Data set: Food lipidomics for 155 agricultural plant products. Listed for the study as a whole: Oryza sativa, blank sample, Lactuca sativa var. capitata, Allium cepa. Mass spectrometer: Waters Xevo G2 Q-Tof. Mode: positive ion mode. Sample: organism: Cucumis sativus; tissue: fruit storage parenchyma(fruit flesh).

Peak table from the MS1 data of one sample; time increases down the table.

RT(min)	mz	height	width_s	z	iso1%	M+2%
2.87	175.148	4.4e2	4	-	-	-
2.87	644.473	3.6e2	2	-	-	-
2.88	147.934	1.2e3	11	-	-	-
2.88	788.520	4.4e2	2	-	-	-
2.88	823.578	3.9e2	5	-	-	-
2.88	584.428	7.7e2	3	-	-	-
2.88	391.287	7.3e2	2	-	-	-
2.88	712.481	5.7e2	2	-	-	-
2.88	604.451	4.5e2	2	-	-	-
2.88	432.788	4.4e2	1	-	-	-
2.88	214.185	3.2e2	2	-	-	-
2.89	772.518	6.6e2	3	-	-	-
2.89	690.515	6.2e2	2	-	-	-
2.89	197.155	4.6e2	2	-	-	-
2.89	199.171	4.2e2	2	-	-	-
2.89	567.409	4.6e2	2	-	-	-
2.89	183.151	4.2e2	1	-	-	-
2.90	810.526	1.2e3	1	-	-	-
2.90	441.792	9.2e2	2	-	-	-
2.90	552.410	4.5e2	2	-	-	-
2.90	328.326	4.3e2	5	-	-	-
2.90	586.432	3.5e2	1	-	-	-
2.90	772.489	1.0e3	1	-	-	-
2.90	190.962	8.0e2	2	-	-	-
2.90	747.487	5.7e2	2	-	-	-
2.90	723.463	5.6e2	5	-	-	-
2.90	707.466	4.8e2	2	-	-	-
2.90	710.454	3.8e2	2	-	-	-
2.90	421.277	3.4e2	3	-	-	-
2.90	411.281	3.4e2	3	-	-	-
2.91	822.566	8.5e2	6	-	-	-
2.91	842.600	4.4e2	4	-	-	-
2.91	688.502	4.0e2	3	-	-	-
2.91	434.296	6.7e2	3	2	56	-
2.91	207.162	3.8e2	4	-	-	-
2.91	432.790	8.3e2	1	-	-	-
2.91	758.488	3.7e2	2	-	-	-
2.91	778.517	3.3e2	2	-	-	-
2.92	412.776	8.0e2	3	2	57	-
2.92	111.119	4.2e2	1	-	-	-
2.92	426.805	3.5e2	3	-	-	-
2.92	851.588	3.3e2	3	-	-	-
2.92	820.553	8.8e2	4	1	71	-
2.92	139.120	3.8e2	1	-	-	-
2.92	724.452	3.3e2	2	-	-	-
2.92	129.104	3.3e2	9	-	-	-
2.93	114.093	4.4e2	8	-	-	-
2.93	819.569	4.2e2	2	-	-	-
2.93	442.297	3.8e2	2	-	-	-
2.93	790.554	6.7e2	2	-	-	-
2.93	279.157	4.5e2	2	-	-	-
2.93	420.779	3.8e2	2	-	-	-
2.94	190.958	1.3e3	3	-	-	-
2.94	611.461	1.2e3	5	-	-	-
2.94	170.131	8.2e2	5	-	-	-
2.94	778.529	6.5e2	5	-	-	-
2.94	213.185	4.4e2	2	-	-	-
2.94	688.488	4.1e2	5	-	-	-
2.94	585.427	9.3e2	1	-	-	-
2.94	773.515	6.9e2	4	-	-	-
2.94	311.314	4.2e2	3	-	-	-
2.95	409.347	1.2e3	3	-	-	-
2.95	777.506	1.1e3	4	-	-	-
2.95	611.473	7.9e2	4	-	-	-
2.95	411.265	3.6e2	2	-	-	-
2.95	834.543	3.2e2	3	-	-	-
2.95	310.310	1.0e3	3	-	-	-
2.95	612.467	5.4e2	4	-	-	-
2.95	199.167	5.1e2	7	-	-	-
2.95	731.495	5.6e2	2	-	-	-
2.95	213.188	3.8e2	2	-	-	-
2.95	690.512	3.6e2	2	-	-	-
2.96	149.933	1.3e3	27	-	-	-
2.96	171.151	9.2e2	18	-	-	-
2.96	811.512	6.2e2	3	-	-	-
2.97	139.044	4.9e2	3	-	-	-
2.97	798.529	4.6e2	4	-	-	-
2.97	376.346	6.6e2	2	-	-	-
2.97	798.560	5.2e2	3	-	-	-
2.97	867.579	4.3e2	4	-	-	-
2.98	169.135	9.7e2	20	-	-	-
2.98	584.414	7.0e2	2	-	-	-
2.98	603.423	5.6e2	1	-	-	-
2.98	822.547	5.4e2	1	-	-	-
2.98	183.151	4.9e2	6	-	-	-
2.98	807.561	4.5e2	2	-	-	-
2.98	996.657	4.3e2	2	-	-	-
2.98	809.556	3.8e2	2	-	-	-
2.99	128.108	6.4e2	24	-	-	-
2.99	866.587	5.5e2	3	-	-	-
2.99	602.446	4.2e2	3	-	-	-
2.99	199.176	4.0e2	1	-	-	-
2.99	190.961	1.1e3	2	-	-	-
2.99	349.272	9.0e2	3	-	-	-
2.99	770.506	4.8e2	3	-	-	-
2.99	774.517	4.8e2	2	-	-	-
2.99	409.355	4.1e2	2	-	-	-
2.99	632.494	3.6e2	4	-	-	-
2.99	850.518	3.5e2	2	-	-	-
2.99	752.478	7.8e2	2	1	36	-
3.01	779.544	3.2e2	3	-	-	-
3.01	155.121	4.6e2	8	-	-	-
3.01	487.429	4.5e2	1	-	-	-
3.01	566.378	4.3e2	5	-	-	-
3.01	712.485	3.7e2	3	-	-	-
3.01	213.182	3.6e2	1	-	-	-
3.02	441.370	5.0e2	3	-	-	-
3.02	412.360	4.6e2	5	-	-	-
3.02	797.541	7.4e2	2	-	-	-
3.02	618.470	3.2e2	4	-	-	-
3.05	199.170	7.8e2	4	-	-	-
3.05	422.333	3.7e2	3	-	-	-
3.05	207.156	3.5e2	5	-	-	-
3.06	714.490	3.3e2	6	-	-	-
3.07	726.472	5.2e2	3	-	-	-
3.07	852.583	5.0e2	10	-	-	-
3.07	443.300	3.3e2	6	-	-	-
3.08	434.804	1.2e3	5	2	69	-
3.08	442.804	7.1e2	6	-	-	-
3.08	184.073	4.5e2	10	-	-	-
3.08	261.152	4.4e2	3	-	-	-
3.08	114.090	3.4e2	5	-	-	-
3.10	583.411	4.3e2	10	-	-	-
3.10	434.295	4.0e2	6	-	-	-
3.11	413.276	5.4e2	6	-	-	-
3.11	171.138	3.7e2	8	-	-	-
3.12	772.554	1.3e3	6	-	-	-
3.12	413.264	1.0e3	9	-	-	-
3.12	191.075	7.8e2	5	-	-	-
3.12	451.368	5.4e2	9	-	-	-
3.12	779.508	5.2e2	5	-	-	-
3.12	280.156	4.5e2	7	-	-	-
3.12	662.501	4.0e2	7	-	-	-
3.12	688.500	3.4e2	12	-	-	-
3.13	449.336	1.1e3	6	-	-	-
3.13	170.131	7.8e2	11	-	-	-
3.13	422.327	5.9e2	7	-	-	-
3.13	251.129	5.5e2	6	-	-	-
3.15	712.481	1.2e3	5	-	-	-
3.15	452.376	1.1e3	4	-	-	-
3.15	773.536	1.0e3	5	-	-	-
3.15	770.533	1.0e3	8	-	-	-
3.15	304.259	9.1e2	4	-	-	-
3.15	800.544	8.4e2	8	-	-	-
3.15	478.351	7.4e2	9	-	-	-
3.15	799.556	5.6e2	7	-	-	-
3.15	181.123	5.2e2	19	-	-	-
3.15	613.375	4.6e2	6	-	-	-
3.17	149.935	1.0e3	10	-	-	-
3.17	169.131	6.5e2	7	-	-	-
3.17	849.570	5.1e2	8	-	-	-
3.17	614.380	4.5e2	5	-	-	-
3.17	753.502	4.5e2	5	-	-	-
3.17	759.481	3.2e2	6	-	-	-
3.17	280.173	3.2e2	7	-	-	-
3.19	806.526	1.2e3	8	1	33	-
3.19	606.463	7.5e2	5	-	-	-
3.19	403.771	5.6e2	5	-	-	-
3.19	449.346	4.5e2	2	-	-	-
3.19	810.527	3.3e2	10	-	-	-
3.20	372.314	9.8e2	5	-	-	-
3.20	814.546	8.4e2	4	-	-	-
3.20	813.528	5.0e2	5	-	-	-
3.20	600.423	7.8e2	4	-	-	-
3.20	129.102	3.4e2	13	-	-	-
3.21	589.441	6.8e2	3	-	-	-
3.21	207.164	4.1e2	9	-	-	-
3.21	183.152	4.0e2	4	-	-	-
3.22	814.530	5.2e2	4	-	-	-
3.22	754.516	5.1e2	13	-	-	-
3.23	383.369	1.3e3	3	-	-	-
3.23	848.565	8.1e2	4	-	-	-
3.23	664.510	5.7e2	3	1	55	-
3.23	714.541	4.1e2	3	-	-	-
3.23	683.455	3.2e2	5	-	-	-
3.23	563.428	1.2e3	3	-	-	-
3.23	170.128	1.1e3	13	-	-	-
3.23	755.502	8.6e2	5	-	-	-
3.23	384.371	7.6e2	3	-	-	-
3.23	429.369	6.2e2	2	-	-	-
3.23	139.123	5.2e2	4	-	-	-
3.23	770.520	4.5e2	11	-	-	-
3.23	413.790	4.3e2	5	-	-	-
3.23	442.797	4.1e2	6	-	-	-
3.24	422.799	9.6e2	5	-	-	-
3.24	754.498	7.1e2	4	-	-	-
3.24	596.477	6.2e2	3	-	-	-
3.24	583.419	3.5e2	9	-	-	-
3.25	581.452	9.5e2	5	-	-	-
3.25	339.772	8.6e2	5	-	-	-
3.25	607.468	7.7e2	5	-	-	-
3.25	828.588	6.8e2	9	-	-	-
3.25	410.279	5.8e2	4	-	-	-
3.25	732.556	5.2e2	3	-	-	-
3.25	780.545	4.9e2	14	-	-	-
3.25	758.534	4.6e2	4	-	-	-
3.25	1159.843	4.2e2	4	-	-	-
3.26	312.327	9.9e2	7	-	-	-
3.28	413.374	9.9e2	5	-	-	-
3.28	794.541	9.2e2	4	-	-	-
3.28	450.351	6.2e2	8	-	-	-
3.28	181.118	3.4e2	9	-	-	-
3.29	688.498	5.9e2	10	-	-	-
3.31	783.549	3.5e2	8	-	-	-
3.31	634.522	3.4e2	5	-	-	-
3.32	770.545	6.9e2	9	-	-	-
3.32	753.516	5.5e2	11	-	-	-
3.33	337.271	1.2e3	5	-	-	-
3.33	335.259	1.0e3	5	-	-	-
3.33	797.552	9.9e2	7	-	-	-
3.33	750.499	9.1e2	7	-	-	-
3.33	748.507	4.0e2	7	-	-	-
3.34	846.403	1.0e3	4	-	-	-
3.34	730.486	8.6e2	8	-	-	-
3.34	611.448	8.2e2	3	-	-	-
3.34	827.605	6.6e2	7	-	-	-
3.34	662.498	5.1e2	6	-	-	-
3.34	844.413	4.8e2	6	-	-	-
3.34	731.505	4.7e2	8	1	71	-
3.34	824.586	4.2e2	6	-	-	-
3.34	780.509	4.2e2	7	-	-	-
3.34	689.504	4.1e2	8	-	-	-
3.34	213.185	3.6e2	9	-	-	-
3.35	416.391	1.1e3	6	-	-	-
3.35	794.528	1.0e3	10	-	-	-
3.35	756.543	9.6e2	7	-	-	-
3.35	404.778	8.7e2	6	-	-	-
3.35	306.276	8.0e2	7	-	-	-
3.35	751.508	8.0e2	5	-	-	-
3.35	713.484	5.3e2	6	-	-	-
3.35	145.052	4.6e2	5	-	-	-
3.35	782.562	3.2e2	8	-	-	-
3.38	404.770	1.1e3	7	-	-	-
3.38	559.461	1.0e3	7	-	-	-
3.38	188.958	9.5e2	23	-	-	-
3.38	322.266	8.6e2	4	-	-	-
3.38	841.577	6.1e2	7	-	-	-
3.38	615.408	5.4e2	6	-	-	-
3.38	711.497	4.0e2	8	-	-	-
3.38	711.463	3.9e2	8	-	-	-
3.41	279.159	6.0e2	7	-	-	-
3.41	823.560	5.2e2	5	-	-	-
3.41	837.548	5.0e2	6	-	-	-
3.41	985.638	4.8e2	6	-	-	-
3.41	831.497	4.6e2	5	-	-	-
3.41	560.476	4.3e2	4	-	-	-
3.43	636.517	4.9e2	7	-	-	-
3.43	207.162	5.5e2	7	-	-	-
3.43	430.806	5.1e2	8	-	-	-
3.43	598.498	4.2e2	4	-	-	-
3.43	351.267	3.8e2	7	-	-	-
3.43	969.566	3.7e2	8	-	-	-
3.43	840.542	3.6e2	6	-	-	-
3.44	608.487	1.3e3	9	1	40	-
3.44	828.539	6.0e2	8	-	-	-
3.44	800.566	6.0e2	9	-	-	-
3.44	782.524	5.1e2	7	-	-	-
3.44	139.120	4.3e2	8	-	-	-
3.44	399.344	4.1e2	5	-	-	-
3.44	817.573	4.8e2	1	-	-	-
3.44	613.461	4.5e2	9	-	-	-
3.44	128.105	4.3e2	1	-	-	-
3.44	608.474	5.8e2	5	-	-	-
3.44	690.511	5.2e2	2	-	-	-
3.44	183.146	5.1e2	5	-	-	-
3.44	611.470	4.4e2	2	-	-	-
3.45	169.133	8.1e2	31	-	-	-
3.45	816.581	7.2e2	3	-	-	-
3.45	586.426	5.7e2	9	-	-	-
3.45	301.216	3.5e2	9	-	-	-
3.45	687.530	6.4e2	2	-	-	-
3.46	392.285	1.1e3	3	-	-	-
3.46	627.457	8.0e2	3	1	40	-
3.46	668.503	8.0e2	4	-	-	-
3.46	862.551	5.0e2	9	-	-	-
3.46	776.516	4.2e2	12	-	-	-
3.51	553.440	9.9e2	6	-	-	-
3.51	794.545	7.9e2	11	-	-	-
3.51	392.780	6.2e2	6	2	42	-
3.51	777.510	4.9e2	14	-	-	-
3.51	787.553	4.5e2	10	-	-	-
3.55	190.956	1.1e3	40	-	-	-
3.55	804.532	8.6e2	11	-	-	-
3.55	840.558	4.3e2	13	-	-	-
3.58	190.960	9.8e2	19	-	-	-
3.58	561.490	5.1e2	12	-	-	-
3.62	1473.011	1.2e3	15	-	-	-
3.62	128.106	5.4e2	12	-	-	-
3.67	731.520	7.1e2	10	-	-	-
3.67	199.167	4.5e2	14	-	-	-
3.67	751.492	3.3e2	19	-	-	-
3.71	1546.041	5.7e2	16	-	-	-
3.78	835.519	1.1e3	14	-	-	-
3.78	1511.065	8.1e2	24	-	-	-
3.82	780.268	1.2e3	8	-	-	-
3.82	781.886	4.9e2	8	-	-	-
3.89	748.528	4.2e2	24	-	-	-
3.96	1495.071	1.3e3	19	-	-	-
3.96	184.073	1.1e3	24	-	-	-
3.96	848.585	7.9e2	9	-	-	-
3.96	1517.067	6.4e2	11	-	-	-
4.00	1441.056	7.2e2	17	-	-	-
4.00	777.564	3.3e2	21	-	-	-
4.07	782.684	1.2e3	15	-	-	-
4.07	783.434	5.7e2	19	-	-	-
4.07	1521.060	3.9e2	17	-	-	-
4.14	427.365	5.7e2	18	-	-	-
4.14	1503.107	4.6e2	21	-	-	-
4.17	760.463	1.3e3	14	-	-	-
4.17	753.554	1.2e3	12	-	-	-
4.17	1529.160	9.9e2	9	-	-	-
4.17	850.604	9.5e2	14	-	-	-
4.17	335.253	6.8e2	15	-	-	-
4.17	739.526	4.5e2	15	-	-	-
4.21	1456.052	6.8e2	14	-	-	-
4.25	1497.103	9.0e2	12	-	-	-
4.25	1495.116	6.1e2	15	-	-	-
4.25	392.777	4.7e2	21	-	-	-
4.25	414.298	4.4e2	16	-	-	-
4.25	838.603	4.1e2	15	-	-	-
4.28	147.932	1.1e3	75	-	-	-
4.28	754.535	1.0e3	8	-	-	-
4.28	576.497	9.5e2	8	-	-	-
4.31	788.529	8.5e2	14	-	-	-
4.31	685.491	5.9e2	25	-	-	-
4.31	207.157	3.3e2	28	-	-	-
4.34	712.501	7.4e2	17	-	-	-
4.34	747.556	4.1e2	19	-	-	-
4.37	806.572	1.3e3	6	1	46	-
4.41	826.591	1.3e3	14	-	-	-
4.41	337.275	1.1e3	11	-	-	-
4.41	551.421	5.9e2	12	-	-	-
4.41	413.798	5.5e2	21	-	-	-
4.41	868.644	3.4e2	11	-	-	-
4.45	536.169	1.3e3	13	-	-	-
4.45	827.607	5.6e2	22	-	-	-
4.45	775.610	4.9e2	9	-	-	-
4.45	567.414	4.2e2	18	-	-	-
4.52	702.485	4.9e2	18	-	-	-
4.52	575.512	4.4e2	10	-	-	-
4.54	606.507	8.7e2	10	-	-	-
4.56	335.259	1.3e3	8	-	-	-
4.56	619.517	9.2e2	13	-	-	-
4.56	149.023	8.0e2	30	-	-	-
4.56	818.645	4.0e2	14	-	-	-
4.56	183.148	3.8e2	10	-	-	-
4.58	445.362	9.8e2	6	-	-	-
4.58	188.958	8.9e2	51	-	-	-
4.58	708.552	7.4e2	10	-	-	-
4.58	714.492	6.3e2	14	-	-	-
4.58	896.672	4.4e2	6	-	-	-
4.62	766.536	7.3e2	7	-	-	-
4.62	828.611	3.9e2	13	-	-	-
4.64	445.368	1.1e3	10	-	-	-
4.64	1530.161	9.6e2	7	-	-	-
4.64	714.520	8.2e2	8	-	-	-
4.64	787.440	4.8e2	9	-	-	-
4.67	816.574	1.3e3	15	1	47	-
4.67	818.591	3.3e2	8	-	-	-
4.70	710.471	5.9e2	7	-	-	-
4.70	786.383	3.9e2	14	-	-	-
4.72	969.655	1.3e3	7	-	-	-
4.72	771.587	9.1e2	7	-	-	-
4.74	452.359	3.3e2	13	-	-	-
4.76	139.121	4.5e2	22	-	-	-
4.77	169.133	1.0e3	49	-	-	-
4.77	129.100	3.9e2	28	-	-	-
4.77	450.350	3.5e2	10	-	-	-
4.77	167.032	3.4e2	16	-	-	-
4.77	664.608	3.4e2	13	-	-	-
4.79	652.576	1.3e3	7	-	-	-
4.79	724.611	1.2e3	8	-	-	-
4.79	817.604	7.4e2	13	-	-	-
4.79	155.118	3.9e2	38	-	-	-
4.79	792.554	3.6e2	9	-	-	-
4.81	815.624	5.1e2	14	-	-	-
4.81	621.541	5.0e2	9	-	-	-
4.81	655.597	3.8e2	7	-	-	-
4.85	664.556	9.4e2	11	-	-	-
4.85	714.506	8.5e2	15	-	-	-
4.85	688.504	3.6e2	11	-	-	-
4.85	279.158	3.5e2	12	-	-	-
4.85	199.170	3.3e2	9	-	-	-
4.89	445.369	8.5e2	12	1	27	-
4.89	810.617	6.4e2	12	-	-	-
4.89	391.295	6.3e2	12	-	-	-
4.89	996.669	5.8e2	9	-	-	-
4.89	151.121	5.0e2	12	-	-	-
4.91	778.630	1.2e3	6	1	36	-
4.94	611.187	1.3e3	5	-	-	-
4.94	907.533	6.1e2	4	1	87	-
4.94	864.576	5.7e2	14	-	-	-
4.94	427.370	5.6e2	13	-	-	-
4.94	705.588	4.8e2	10	-	-	-
4.95	892.519	9.0e2	5	-	-	-
4.95	663.539	4.9e2	5	-	-	-
4.96	903.572	3.9e2	7	-	-	-
4.98	660.561	1.1e3	3	-	-	-
4.98	791.557	9.9e2	8	-	-	-
4.98	780.638	9.2e2	5	1	76	-
